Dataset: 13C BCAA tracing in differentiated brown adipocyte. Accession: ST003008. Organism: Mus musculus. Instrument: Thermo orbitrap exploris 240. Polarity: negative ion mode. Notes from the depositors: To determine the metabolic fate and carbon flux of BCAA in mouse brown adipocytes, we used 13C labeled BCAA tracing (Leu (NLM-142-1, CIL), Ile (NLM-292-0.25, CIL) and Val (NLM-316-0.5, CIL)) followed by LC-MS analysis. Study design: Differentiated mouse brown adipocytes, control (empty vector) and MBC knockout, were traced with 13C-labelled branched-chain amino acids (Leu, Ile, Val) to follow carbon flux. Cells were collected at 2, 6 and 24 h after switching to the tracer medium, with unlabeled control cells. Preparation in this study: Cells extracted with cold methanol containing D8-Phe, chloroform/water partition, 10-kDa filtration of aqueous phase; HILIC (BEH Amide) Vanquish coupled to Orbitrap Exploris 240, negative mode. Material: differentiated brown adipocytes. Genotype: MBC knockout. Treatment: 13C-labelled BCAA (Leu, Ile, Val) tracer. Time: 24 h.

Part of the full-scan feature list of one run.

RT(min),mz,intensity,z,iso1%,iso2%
1.98,323.086,4.4e5,-,-,-
1.98,256.961,3.9e5,-,-,-
1.98,233.924,3.4e5,-,-,-
1.98,379.027,3.0e5,-,-,-
1.98,421.125,2.5e5,-,-,-
1.98,405.089,2.1e5,-,-,-
1.98,237.098,2.1e5,-,-,-
1.98,181.087,1.6e5,-,-,-
1.98,256.192,1.5e5,-,-,-
1.98,249.098,1.4e5,-,-,-
1.98,251.114,1.3e5,-,-,-
1.98,125.036,1.3e5,-,-,-
1.98,293.946,1.2e5,-,-,-
1.98,353.110,1.2e5,-,-,-
1.98,184.038,1.2e5,-,-,-
1.98,195.014,1.2e5,-,-,-
1.98,234.976,1.1e5,-,-,-
1.98,305.023,1.1e5,-,-,-
1.98,199.134,9.6e4,-,-,-
1.98,103.031,8.4e4,-,-,-
1.98,316.982,7.7e4,-,-,-
2.00,173.958,1.0e6,1,10,-
2.00,196.994,9.1e5,-,-,-
2.00,221.067,7.8e5,1,10,-
2.00,292.946,7.5e5,-,-,-
2.00,177.077,6.1e5,-,-,-
2.00,174.955,5.6e5,-,-,-
2.00,296.082,4.8e5,1,14,-
2.00,270.995,4.6e5,-,-,-
2.00,151.057,3.7e5,-,-,-
2.00,309.119,3.6e5,1,16,-
2.00,374.894,3.3e5,1,21,-
2.00,187.134,2.4e5,-,-,-
2.00,319.061,2.3e5,-,-,-
2.00,284.089,1.9e5,-,-,-
2.00,211.973,1.9e5,-,-,-
2.00,201.113,1.6e5,-,-,-
2.00,292.892,1.6e5,-,-,-
2.00,431.317,1.5e5,-,-,-
2.00,383.107,1.4e5,-,-,-
2.00,339.060,1.3e5,-,-,-
2.00,262.093,1.2e5,-,-,-
2.00,197.994,1.2e5,-,-,-
2.00,155.947,1.2e5,-,-,-
2.00,419.131,1.2e5,-,-,-
2.00,315.254,1.1e5,-,-,-
2.00,316.925,1.1e5,-,-,-
2.00,250.093,1.0e5,-,-,-
2.00,379.081,1.0e5,-,-,-
2.00,483.173,9.8e4,-,-,-
2.00,311.902,9.2e4,-,-,-
2.00,113.036,9.1e4,-,-,-
2.00,408.879,8.6e4,-,-,-
2.00,213.150,8.4e4,-,-,-
2.00,257.016,8.3e4,-,-,-
2.00,200.050,8.2e4,-,-,-
2.00,295.104,8.0e4,-,-,-
2.00,294.943,7.0e4,-,-,-
2.00,132.038,6.8e4,-,-,-
2.01,116.929,1.0e6,-,-,-
2.01,154.991,8.6e5,1,10,32
2.01,175.018,6.7e5,-,-,-
2.01,202.073,6.6e5,-,-,-
2.01,193.017,5.4e5,-,-,-
2.01,149.046,5.2e5,-,-,-
2.01,163.018,4.9e5,-,-,-
2.01,134.047,4.7e5,-,-,-
2.01,281.124,4.6e5,-,-,-
2.01,165.067,4.4e5,-,-,-
2.01,275.086,2.4e5,-,-,-
2.01,175.025,2.3e5,-,-,-
2.01,159.066,2.2e5,-,-,-
2.01,184.029,2.2e5,-,-,-
2.01,213.088,1.8e5,-,-,-
2.01,449.203,1.7e5,-,-,-
2.01,223.082,1.7e5,-,-,-
2.01,117.929,1.5e5,-,-,-
2.01,233.979,1.4e5,-,-,-
2.01,245.140,1.3e5,-,-,-
2.01,239.023,1.2e5,-,-,-
2.01,223.028,1.0e5,-,-,-
2.01,169.087,1.0e5,-,-,-
2.01,199.098,1.0e5,-,-,-
2.01,195.041,1.0e5,-,-,-
2.01,302.102,9.7e4,-,-,-
2.01,179.071,9.7e4,-,-,-
2.01,235.065,9.5e4,-,-,-
2.01,153.982,9.5e4,-,-,-
2.01,151.051,9.4e4,-,-,-
2.01,168.999,9.2e4,-,-,-
2.01,286.006,8.6e4,-,-,-
2.01,207.082,7.8e4,-,-,-
2.01,136.007,7.5e4,-,-,-
2.01,165.019,7.3e4,-,-,-
2.01,202.967,7.1e4,-,-,-
2.01,339.088,6.6e4,-,-,-
2.03,311.169,8.0e5,-,-,-
2.03,293.176,7.4e5,1,20,-
2.03,161.003,7.1e5,-,-,-
2.03,325.185,7.0e5,1,21,13
2.03,164.035,5.9e5,1,12,-
2.03,276.030,5.3e5,1,22,-
2.03,297.153,4.2e5,-,-,-
2.03,340.107,3.6e5,-,-,-
2.03,148.041,3.4e5,-,-,-
2.03,281.249,2.7e5,-,-,-
2.03,339.199,2.1e5,-,-,-
2.03,80.917,2.0e5,-,-,-
2.03,98.025,1.7e5,-,-,-
2.03,334.902,1.6e5,-,-,-
2.03,157.051,1.4e5,-,-,-
2.03,182.046,1.3e5,-,-,-
2.03,332.905,1.2e5,-,-,-
2.03,241.073,1.1e5,-,-,-
2.03,265.148,9.1e4,-,-,-
2.03,201.067,8.9e4,-,-,-
2.03,233.067,8.8e4,-,-,-
2.03,302.143,7.6e4,-,-,-
2.03,145.014,7.0e4,-,-,-
2.03,189.040,6.8e4,-,-,-
2.04,151.058,5.1e5,-,-,-
2.04,202.071,3.5e5,-,-,-
2.04,178.051,3.3e5,-,-,-
2.04,227.202,3.2e5,-,-,-
2.04,208.083,3.2e5,-,-,-
2.04,288.951,3.1e5,-,-,-
2.04,85.029,2.8e5,-,-,-
2.04,260.000,2.8e5,-,-,-
2.04,215.023,2.7e5,-,-,-
2.04,248.000,2.6e5,-,-,-
2.04,78.919,1.9e5,-,-,-
2.04,235.182,1.8e5,-,-,-
2.04,136.108,1.8e5,-,-,-
2.04,144.030,1.7e5,-,-,-
2.04,112.015,1.7e5,-,-,-
2.04,216.107,1.5e5,-,-,-
2.04,162.077,1.4e5,-,-,-
2.04,202.051,1.3e5,-,-,-
2.04,167.035,1.3e5,-,-,-
2.04,222.098,1.1e5,-,-,-
2.04,136.991,9.8e4,-,-,-
2.04,291.054,9.0e4,-,-,-
2.04,474.908,7.2e4,-,-,-
2.04,185.082,7.2e4,-,-,-
2.04,122.973,6.8e4,-,-,-
2.05,168.067,5.1e5,-,-,-
2.05,375.311,2.1e5,1,27,-
2.05,199.978,2.1e5,-,-,-
2.05,314.982,1.7e5,-,-,-
2.05,336.910,1.5e5,-,-,-
2.05,162.020,1.3e5,-,-,-
2.05,253.093,1.2e5,-,-,-
2.05,185.118,1.2e5,-,-,-
2.05,156.944,9.2e4,-,-,-
2.05,134.993,8.3e4,-,-,-
2.05,160.025,8.0e4,-,-,-
2.05,130.015,8.0e4,-,-,-
2.05,348.283,8.0e4,-,-,-
2.05,72.009,7.4e4,-,-,-
2.05,159.030,7.1e4,-,-,-
2.05,321.131,7.0e4,-,-,-
2.05,212.028,6.8e4,-,-,-
2.05,254.907,6.5e4,-,-,-
2.07,285.011,4.5e5,-,-,-
2.07,191.080,2.1e5,-,-,-
2.07,159.103,1.6e5,-,-,-
2.07,146.025,1.4e5,-,-,-
2.07,434.266,1.3e5,-,-,-
2.07,158.977,1.2e5,-,-,-
2.07,161.036,1.0e5,-,-,-
2.07,205.072,1.0e5,-,-,-
2.07,282.065,1.0e5,-,-,-
2.07,156.999,1.0e5,-,-,-
2.07,398.266,9.2e4,-,-,-
2.07,556.857,9.1e4,-,-,-
2.07,208.028,8.5e4,-,-,-
2.07,297.244,8.0e4,-,-,-
2.07,114.028,7.7e4,-,-,-
2.07,226.029,7.4e4,-,-,-
2.07,118.993,6.9e4,-,-,-
2.08,151.040,3.4e5,-,-,-
2.08,151.066,2.3e5,-,-,-
2.08,137.941,1.9e5,-,-,-
2.08,117.036,1.8e5,-,-,-
2.08,230.024,1.6e5,-,-,-
2.08,209.084,1.4e5,-,-,-
2.08,156.001,1.3e5,-,-,-
2.08,150.023,1.2e5,-,-,-
2.08,149.025,1.0e5,-,-,-
2.08,111.031,9.9e4,-,-,-
2.08,292.192,9.4e4,-,-,-
2.08,100.012,8.4e4,-,-,-
2.08,278.036,8.3e4,-,-,-
2.08,222.114,8.1e4,-,-,-
2.08,207.033,7.1e4,-,-,-
2.08,309.065,7.1e4,-,-,-
2.10,183.087,1.0e6,1,7,-
2.10,71.014,8.2e5,-,-,-
2.10,99.009,5.4e5,-,-,-
2.10,226.043,2.7e5,-,-,-
